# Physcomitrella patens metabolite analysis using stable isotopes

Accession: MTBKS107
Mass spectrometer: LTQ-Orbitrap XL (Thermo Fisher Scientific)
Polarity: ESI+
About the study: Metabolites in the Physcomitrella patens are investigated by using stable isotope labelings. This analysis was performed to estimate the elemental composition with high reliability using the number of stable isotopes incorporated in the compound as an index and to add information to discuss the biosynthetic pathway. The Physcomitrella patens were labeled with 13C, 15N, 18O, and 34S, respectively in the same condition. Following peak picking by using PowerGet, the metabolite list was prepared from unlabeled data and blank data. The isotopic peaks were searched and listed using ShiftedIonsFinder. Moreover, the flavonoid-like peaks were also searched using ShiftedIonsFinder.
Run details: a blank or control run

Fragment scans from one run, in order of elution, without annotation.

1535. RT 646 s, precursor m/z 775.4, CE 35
strong (>30%): 651.4 732.1 737.7
medium (5-30%): 575.7 636.9

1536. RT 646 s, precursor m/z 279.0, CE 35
strong (>30%): 204.8 237.9
medium (5-30%): 149.0 201.1 255.9 260.9
weak (<5%): 167.2 207.0 235.1 255.2

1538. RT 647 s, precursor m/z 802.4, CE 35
strong (>30%): 369.5 476.5 477.4 584.4 585.2
medium (5-30%): 261.6 367.9 368.7 475.6 582.2 583.2 586.1 692.1 693.0
weak (<5%): 473.5 760.3 784.3

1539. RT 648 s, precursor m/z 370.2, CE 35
strong (>30%): 325.2 328.9
medium (5-30%): 233.4 278.1 312.0 324.2 327.1 329.9 342.6 346.1 350.0 352.1 353.3 354.9 356.0
weak (<5%): 176.9 307.3 323.4

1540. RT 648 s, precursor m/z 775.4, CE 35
strong (>30%): 602.8 736.6 757.0

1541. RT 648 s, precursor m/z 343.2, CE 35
strong (>30%): 325.0
medium (5-30%): 207.6 261.3 262.0 280.5 283.2 297.2 298.3 301.8 308.9 310.1 311.2 319.7 322.9 327.2 328.4 342.8
weak (<5%): 326.1

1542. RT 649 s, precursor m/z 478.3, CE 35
strong (>30%): 351.1 438.0 453.6 459.7 460.8
medium (5-30%): 357.8 385.7 394.5 396.8 397.9 415.8 422.0 427.8 437.0 451.2 454.3 461.8 468.1

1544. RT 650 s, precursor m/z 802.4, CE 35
strong (>30%): 369.4 476.1 477.2 584.7
medium (5-30%): 261.1 262.0 367.8 474.9 583.4 585.4 692.8
weak (<5%): 691.6 765.6

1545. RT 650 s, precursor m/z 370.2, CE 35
strong (>30%): 325.2 329.1 351.8
medium (5-30%): 297.1 298.1 307.2 309.7 311.2 314.2 324.3 327.4 333.5 346.9 347.6 352.9 354.1 354.9 358.1

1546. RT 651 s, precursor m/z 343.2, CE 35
strong (>30%): 297.2 302.0 325.0
medium (5-30%): 146.8 221.0 261.8 279.7 296.3 298.1 299.0 301.0 306.7 311.2 325.8 327.0 328.0 328.8 334.5

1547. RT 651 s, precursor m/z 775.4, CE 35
strong (>30%): 736.4

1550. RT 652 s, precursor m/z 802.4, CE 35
strong (>30%): 368.6 369.6 476.6 477.3 584.4 585.0 585.8
medium (5-30%): 261.5 262.2 474.9 475.9 478.1 582.0 582.9 583.7 692.4 693.0
weak (<5%): 367.5

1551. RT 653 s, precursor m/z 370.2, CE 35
strong (>30%): 325.1 329.0 352.2 354.6
medium (5-30%): 118.7 177.1 289.8 307.1 311.5 324.1 326.9 328.0 333.6 334.8 346.3 347.1 353.2 355.3

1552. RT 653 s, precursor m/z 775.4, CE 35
strong (>30%): 594.6 650.8 709.4
medium (5-30%): 611.8 710.3

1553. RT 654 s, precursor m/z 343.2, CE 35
strong (>30%): 297.0 301.9 325.0
medium (5-30%): 154.2 262.0 298.3 317.4 318.4 320.1 326.1 326.9 328.1 329.0 342.9
weak (<5%): 193.3 260.4 287.1 299.3

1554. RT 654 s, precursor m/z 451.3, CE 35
strong (>30%): 370.1 405.2 406.6 410.0 411.0 414.3 420.8 427.7 432.8 433.8 450.9
medium (5-30%): 158.8 315.1 362.9 363.9 387.9 419.2 436.7

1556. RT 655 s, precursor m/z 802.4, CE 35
strong (>30%): 369.5 476.2 477.3 583.8 584.8 585.5
medium (5-30%): 261.2 261.8 366.9 368.8 474.8 582.5 691.8
weak (<5%): 473.7 579.4 692.9

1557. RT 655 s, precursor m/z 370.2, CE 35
strong (>30%): 325.1 327.1 328.2 329.0 352.0 355.0
medium (5-30%): 244.3 277.1 282.1 307.0 311.0 324.4 339.3 343.2 346.7 349.0 353.1 355.9

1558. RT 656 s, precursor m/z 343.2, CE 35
strong (>30%): 302.0 325.0
medium (5-30%): 227.1 231.4 261.8 273.2 281.1 296.9 298.6 303.0 307.2 326.1 327.1 328.1
weak (<5%): 268.6 279.8 319.7 343.0

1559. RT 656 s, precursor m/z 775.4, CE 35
strong (>30%): 729.2

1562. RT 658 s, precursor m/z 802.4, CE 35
strong (>30%): 368.8 369.6 476.1 477.0 477.6 584.9 585.6
medium (5-30%): 261.3 261.9 474.0 475.1 582.6 583.4 584.2 692.2
weak (<5%): 714.7 755.6 782.4

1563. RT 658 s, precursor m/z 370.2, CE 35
strong (>30%): 328.9 351.8
medium (5-30%): 261.8 279.2 282.1 289.1 307.1 323.9 324.8 327.1 346.9 353.2 354.2
weak (<5%): 202.1 325.5 330.2 355.0 369.9

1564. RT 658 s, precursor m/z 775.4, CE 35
strong (>30%): 450.8 732.0 734.0
medium (5-30%): 649.7 702.5

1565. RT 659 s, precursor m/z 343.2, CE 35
strong (>30%): 302.0 325.0 327.1
medium (5-30%): 100.8 175.3 234.8 269.4 283.2 297.1 298.1 299.7 300.9 311.2 314.8 319.8
weak (<5%): 243.2 328.1 329.0

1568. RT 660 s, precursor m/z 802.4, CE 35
strong (>30%): 369.3 476.2 477.4 585.4
medium (5-30%): 261.3 262.0 368.4 369.9 474.7 581.7 582.9 584.0 584.7 692.1

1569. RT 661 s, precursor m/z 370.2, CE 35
strong (>30%): 324.1 325.0 328.9 351.8 355.0
medium (5-30%): 155.2 252.2 306.3 307.3 311.4 312.2 325.9 327.2 342.0 353.0 354.0 355.8 366.1

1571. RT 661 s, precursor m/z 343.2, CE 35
strong (>30%): 297.2 325.0 326.9
medium (5-30%): 195.0 261.9 298.3 299.0 302.0 307.3 311.2 314.9 319.4 328.0 331.0
weak (<5%): 147.1 150.8 273.4 304.8

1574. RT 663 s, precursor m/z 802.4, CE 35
strong (>30%): 369.5 476.7 477.6 584.1 585.2
medium (5-30%): 261.4 262.0 368.5 475.3 582.1 583.3 692.3
weak (<5%): 474.0 691.1 693.1 763.4 784.9

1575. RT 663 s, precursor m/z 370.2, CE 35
strong (>30%): 328.9
medium (5-30%): 312.2 324.1 325.1 327.2 348.9 351.8 352.8 354.3 355.0 362.3
weak (<5%): 148.1 177.2 261.6 278.3 307.1 346.9 361.3

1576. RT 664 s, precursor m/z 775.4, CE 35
strong (>30%): 755.4

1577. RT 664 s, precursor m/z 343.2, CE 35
strong (>30%): 296.9 297.9 302.0 325.0 327.3
medium (5-30%): 118.9 178.1 269.1 279.0 282.5 284.5 301.1 306.6 307.2 314.9 319.8 328.1 343.0

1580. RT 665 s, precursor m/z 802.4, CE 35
strong (>30%): 369.6 476.4 477.4 585.0
medium (5-30%): 261.5 262.3 368.0 368.8 475.1 582.8 583.9 585.8 693.2
weak (<5%): 473.7 692.1

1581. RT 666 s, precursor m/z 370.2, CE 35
strong (>30%): 325.3 328.9 351.9
medium (5-30%): 269.4 307.0 310.2 311.1 321.3 324.2 326.0 327.1 328.0 334.6 337.8 347.1 354.3 354.9 356.0

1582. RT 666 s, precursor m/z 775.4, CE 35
strong (>30%): 758.6
medium (5-30%): 562.6 675.5

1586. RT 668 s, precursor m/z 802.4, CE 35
strong (>30%): 368.8 369.6 476.7 477.5 584.8 585.5
medium (5-30%): 261.7 367.8 474.8 475.6 582.1 583.0 583.9 692.3

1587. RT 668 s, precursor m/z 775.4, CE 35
strong (>30%): 581.2 752.6 756.4
medium (5-30%): 738.4

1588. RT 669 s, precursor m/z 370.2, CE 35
strong (>30%): 307.2 325.1 329.0 351.8
medium (5-30%): 227.2 229.0 277.8 306.4 324.1 327.2 328.3 330.0 346.7 349.2 353.1 353.9 355.0 356.0

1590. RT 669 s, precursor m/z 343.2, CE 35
strong (>30%): 297.1 325.0 327.0
medium (5-30%): 100.9 261.2 261.9 264.1 271.0 279.3 298.2 301.7 302.8 313.9 319.6 325.6 329.1 330.8 342.9

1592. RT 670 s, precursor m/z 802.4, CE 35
strong (>30%): 261.7 369.1 369.8 477.4 583.5 585.0
medium (5-30%): 475.6 476.6 582.0 584.2 692.5
weak (<5%): 474.6 693.5

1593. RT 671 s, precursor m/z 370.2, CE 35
strong (>30%): 329.0 354.9
medium (5-30%): 179.1 277.9 282.3 307.1 311.4 314.5 324.1 325.1 325.8 327.0 328.3 329.8 346.7 349.4 353.2 356.1

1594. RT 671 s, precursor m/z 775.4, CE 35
strong (>30%): 758.5 759.6

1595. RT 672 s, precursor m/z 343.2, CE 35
strong (>30%): 325.1
medium (5-30%): 231.1 234.5 274.9 297.1 298.3 302.0 327.1 328.0 343.2
weak (<5%): 215.2 270.9 283.2 287.0 301.0 304.2 319.7 326.0

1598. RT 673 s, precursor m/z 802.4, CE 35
strong (>30%): 261.7 368.9 369.6 476.6 477.4 583.5 584.5 585.5
medium (5-30%): 260.4 367.8 475.3 582.2 688.3 691.7 692.6 693.4
weak (<5%): 472.7 759.8

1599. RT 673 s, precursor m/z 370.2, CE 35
strong (>30%): 329.1 351.9
medium (5-30%): 280.2 307.1 310.2 325.1 327.7 328.4 347.0 353.1 355.0
weak (<5%): 172.4 202.0 306.0 308.3 326.0 335.1 338.8

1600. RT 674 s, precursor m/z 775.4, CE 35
strong (>30%): 521.6 729.8
medium (5-30%): 755.9 759.6

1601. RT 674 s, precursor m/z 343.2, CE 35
strong (>30%): 325.1
medium (5-30%): 283.1 297.1 298.5 299.3 302.0 319.8 327.1 328.3
weak (<5%): 153.7 245.3 269.3 301.0 303.1 307.2

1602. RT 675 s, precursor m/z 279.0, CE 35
strong (>30%): 205.0 237.9
medium (5-30%): 149.0 167.1 193.1 201.2 235.1 255.6 260.9
weak (<5%): 221.2 232.9 254.9 263.2

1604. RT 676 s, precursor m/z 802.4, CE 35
strong (>30%): 368.7 369.7 476.9 477.7 584.0 584.9 585.7
medium (5-30%): 261.7 474.6 475.7 582.1 582.9 691.3 692.3 693.0

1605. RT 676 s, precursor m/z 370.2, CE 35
strong (>30%): 325.0 329.1 351.9
medium (5-30%): 307.1 324.3 327.1 330.1 334.0 343.1 346.9 352.8 354.2 354.9 356.0
weak (<5%): 195.1 297.2 301.9 325.7

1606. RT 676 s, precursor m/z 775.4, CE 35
strong (>30%): 446.1 737.2 758.6
medium (5-30%): 739.3

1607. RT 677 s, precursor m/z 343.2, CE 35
strong (>30%): 325.0 326.1 327.2
medium (5-30%): 235.0 261.5 269.4 280.0 297.1 297.9 299.2 301.0 301.9 310.8 314.9 319.6 328.0 329.1 343.5

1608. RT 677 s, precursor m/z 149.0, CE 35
strong (>30%): 133.0
weak (<5%): 121.1

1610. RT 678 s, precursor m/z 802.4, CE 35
strong (>30%): 261.7 369.1 369.7 476.4 477.4 584.7 585.3
medium (5-30%): 368.2 473.7 475.3 581.4 582.9 583.9 585.9 691.6 692.7 761.4
weak (<5%): 474.6

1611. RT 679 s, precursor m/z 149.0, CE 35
strong (>30%): 133.0
weak (<5%): 121.1

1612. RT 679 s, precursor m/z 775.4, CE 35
strong (>30%): 684.3 691.6 732.7 738.9 757.7
medium (5-30%): 342.7 370.7

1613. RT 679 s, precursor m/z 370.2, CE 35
strong (>30%): 325.4 328.9 352.0
medium (5-30%): 261.9 278.1 307.1 311.2 312.2 327.1 343.2 353.2 354.0 354.9
weak (<5%): 235.2 239.1 259.9 288.5 339.3

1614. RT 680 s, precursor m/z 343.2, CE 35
strong (>30%): 301.9 325.0
medium (5-30%): 231.2 261.6 297.0 297.9 303.0 307.2 315.2 319.6 326.0 327.0 327.9 333.9 342.9
weak (<5%): 181.1 269.0 313.1

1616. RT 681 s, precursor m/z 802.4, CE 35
strong (>30%): 369.4 476.6 477.4 584.7 585.5
medium (5-30%): 261.7 368.1 474.3 475.4 582.6 583.7 692.1 693.1
weak (<5%): 473.5 478.0 764.3

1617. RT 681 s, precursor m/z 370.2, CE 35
strong (>30%): 325.1 329.0 351.9
medium (5-30%): 177.0 261.9 279.4 298.3 306.9 311.4 324.2 326.4 327.3 328.4 329.8 343.3 346.6 353.1 354.2

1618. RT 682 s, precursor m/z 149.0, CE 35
strong (>30%): 133.0
weak (<5%): 121.2

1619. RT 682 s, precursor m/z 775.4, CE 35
strong (>30%): 218.9 503.4 711.1 729.2 756.6
medium (5-30%): 612.6 739.6

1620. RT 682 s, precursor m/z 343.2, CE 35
strong (>30%): 301.6 325.0 326.8
medium (5-30%): 225.2 229.4 230.9 269.2 281.0 297.0 298.0 302.5 307.0 319.9 320.6 329.2 342.9
weak (<5%): 245.2 303.2

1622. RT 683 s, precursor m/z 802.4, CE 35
strong (>30%): 369.4 476.3 477.2 584.6
medium (5-30%): 261.7 368.0 475.1 582.5 583.7 585.5 691.7 692.7
weak (<5%): 766.4

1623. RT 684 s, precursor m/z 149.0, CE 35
strong (>30%): 133.0

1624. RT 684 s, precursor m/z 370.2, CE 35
strong (>30%): 325.0 329.0 352.2
medium (5-30%): 278.1 307.3 311.2 323.7 327.2 327.9 351.5 352.9 354.0 355.0 370.0
weak (<5%): 195.1 295.9 337.0 338.1

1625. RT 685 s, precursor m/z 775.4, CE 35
strong (>30%): 567.0 758.1
medium (5-30%): 670.9 742.0

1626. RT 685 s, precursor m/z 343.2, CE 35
strong (>30%): 325.0 327.1
medium (5-30%): 134.9 138.4 260.5 261.6 267.1 297.1 298.2 302.0 314.8 320.8 325.9 327.9 329.1
weak (<5%): 279.9 307.1 342.9

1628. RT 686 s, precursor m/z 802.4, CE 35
strong (>30%): 261.9 368.8 369.6 475.6 476.9 477.7 583.8 584.5 585.2
medium (5-30%): 261.2 367.7 474.5 581.5 582.9 692.7
weak (<5%): 473.6 586.1 606.2

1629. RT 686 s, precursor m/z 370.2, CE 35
strong (>30%): 329.0
medium (5-30%): 307.1 312.0 325.1 326.5 327.2 343.4 351.9 353.6 354.4 355.1
weak (<5%): 296.0 313.9 316.9 330.9 334.8 345.2 346.9

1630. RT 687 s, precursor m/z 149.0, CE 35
strong (>30%): 133.1
weak (<5%): 121.2

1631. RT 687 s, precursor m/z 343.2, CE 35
strong (>30%): 325.0 327.1
medium (5-30%): 163.0 258.1 267.1 269.2 287.2 297.1 298.1 300.2 302.1 303.1 308.0 310.8 320.0 326.4 328.0 328.8

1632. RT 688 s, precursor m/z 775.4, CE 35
strong (>30%): 603.2 706.7 738.6 739.9 753.9 755.3
medium (5-30%): 711.0

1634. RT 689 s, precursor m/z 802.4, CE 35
strong (>30%): 369.3 477.0 477.6 584.7 585.5
medium (5-30%): 261.7 368.5 475.1 475.9 583.1 584.1 691.9
weak (<5%): 261.0 367.2 581.9

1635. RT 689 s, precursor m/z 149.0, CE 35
strong (>30%): 133.1
weak (<5%): 121.0
